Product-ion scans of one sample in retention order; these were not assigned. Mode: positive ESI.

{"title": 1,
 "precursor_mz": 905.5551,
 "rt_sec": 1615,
 "peaks": [[627.2373, 1.000], [567.2161, 0.825], [494.1863, 0.685], [479.1635, 0.543], [493.1791, 0.472], [495.1914, 0.463], [628.2397, 0.417], [459.2182, 0.416], [568.2196, 0.334], [629.2361, 0.324], [480.1687, 0.288], [569.2139, 0.252], [539.1846, 0.247], [460.2241, 0.221], [496.1879, 0.209], [626.2297, 0.195], [481.1727, 0.190], [465.1475, 0.157]]}

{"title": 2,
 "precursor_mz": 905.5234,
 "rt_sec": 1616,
 "peaks": [[905.5348, 1.000], [627.2374, 0.629], [567.2156, 0.472], [494.1858, 0.327], [479.1631, 0.292], [628.2397, 0.236], [495.1912, 0.233], [493.1794, 0.231], [459.2176, 0.217], [629.2364, 0.201], [568.2188, 0.174], [569.2143, 0.168], [480.1685, 0.163], [539.1844, 0.132], [626.2296, 0.126], [496.1867, 0.114], [481.1728, 0.104], [460.2229, 0.102]]}

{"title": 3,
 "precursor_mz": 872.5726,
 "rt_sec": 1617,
 "peaks": [[872.5750, 1.000], [593.2749, 0.754], [460.2239, 0.679], [533.2544, 0.492], [461.2314, 0.473], [459.2168, 0.354], [594.2790, 0.315], [505.2228, 0.245], [534.2575, 0.235], [433.2379, 0.234], [431.1854, 0.226], [446.2083, 0.218], [445.2012, 0.216], [592.2671, 0.192], [462.2360, 0.188], [432.1924, 0.157], [434.2446, 0.151], [447.2161, 0.145]]}

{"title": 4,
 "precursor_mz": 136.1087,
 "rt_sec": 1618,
 "peaks": [[136.1121, 1.000], [121.0885, 0.152], [120.0813, 0.128], [134.0964, 0.087], [106.0654, 0.086], [77.0382, 0.060], [79.0538, 0.047]]}

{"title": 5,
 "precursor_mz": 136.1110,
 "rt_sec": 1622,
 "peaks": [[136.1123, 1.000], [121.0885, 0.126], [120.0812, 0.088], [134.0962, 0.056], [77.0385, 0.047], [79.0541, 0.047]]}

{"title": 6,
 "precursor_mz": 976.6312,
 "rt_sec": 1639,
 "peaks": [[591.2598, 1.000], [976.6298, 0.793], [460.2242, 0.410], [592.2626, 0.311], [869.5577, 0.272], [461.2306, 0.229], [505.2221, 0.178], [445.2021, 0.171], [870.5605, 0.169], [697.3243, 0.144], [459.2175, 0.138], [446.2083, 0.124], [431.1869, 0.121], [503.2427, 0.120], [551.2660, 0.118], [565.2814, 0.113], [550.2585, 0.107], [531.2375, 0.103]]}

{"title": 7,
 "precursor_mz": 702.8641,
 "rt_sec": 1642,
 "peaks": [[226.9519, 1.000], [90.9769, 0.391], [362.9271, 0.203], [294.9386, 0.091], [430.9147, 0.085], [158.9637, 0.065]]}

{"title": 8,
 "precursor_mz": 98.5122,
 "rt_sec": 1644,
 "peaks": [[87.0040, 1.000], [72.9370, 0.397], [88.0042, 0.360], [97.0095, 0.326], [77.9989, 0.292], [96.0095, 0.230], [81.9374, 0.223], [82.9965, 0.141], [78.9992, 0.129], [57.9348, 0.108], [55.9346, 0.098], [86.0066, 0.086], [74.9375, 0.055], [89.0022, 0.052], [79.9969, 0.047], [59.9301, 0.046]]}

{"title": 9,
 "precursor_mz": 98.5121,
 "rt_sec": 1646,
 "peaks": [[87.0040, 1.000], [72.9370, 0.378], [77.9987, 0.318], [96.0093, 0.182], [81.9376, 0.170], [88.0041, 0.153], [97.0098, 0.139], [82.9966, 0.133], [55.9344, 0.089], [78.9987, 0.054], [57.9346, 0.053], [68.9931, 0.045], [89.0022, 0.044], [86.0063, 0.043]]}

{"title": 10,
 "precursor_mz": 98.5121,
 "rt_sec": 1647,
 "peaks": [[87.0041, 1.000], [77.9987, 0.467], [72.9371, 0.261], [82.9965, 0.210], [96.0094, 0.167], [81.9375, 0.161], [88.0044, 0.111], [68.9936, 0.071], [97.0096, 0.064], [78.9989, 0.058], [86.0064, 0.043], [55.9344, 0.040]]}

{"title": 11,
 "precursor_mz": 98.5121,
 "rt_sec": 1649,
 "peaks": [[87.0040, 1.000], [77.9987, 0.475], [72.9370, 0.272], [82.9965, 0.230], [96.0094, 0.200], [81.9374, 0.125], [88.0044, 0.089], [68.9936, 0.060], [97.0097, 0.057], [78.9990, 0.047], [86.0065, 0.041]]}

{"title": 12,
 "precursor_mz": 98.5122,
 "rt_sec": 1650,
 "peaks": [[87.0040, 1.000], [77.9987, 0.490], [72.9371, 0.263], [82.9965, 0.197], [96.0096, 0.193], [81.9375, 0.130], [88.0042, 0.089], [68.9934, 0.066], [97.0096, 0.050], [55.9344, 0.049], [86.0064, 0.041]]}

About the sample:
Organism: Pseudo-nitzschia multistriata
Acquired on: Bruker Daltonics maXis series
Preparation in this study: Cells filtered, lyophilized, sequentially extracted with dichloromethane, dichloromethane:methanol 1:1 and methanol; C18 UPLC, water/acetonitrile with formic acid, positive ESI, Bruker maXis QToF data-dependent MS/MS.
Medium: artificial sea water
Material: cell pellet endo-metabolites
Project: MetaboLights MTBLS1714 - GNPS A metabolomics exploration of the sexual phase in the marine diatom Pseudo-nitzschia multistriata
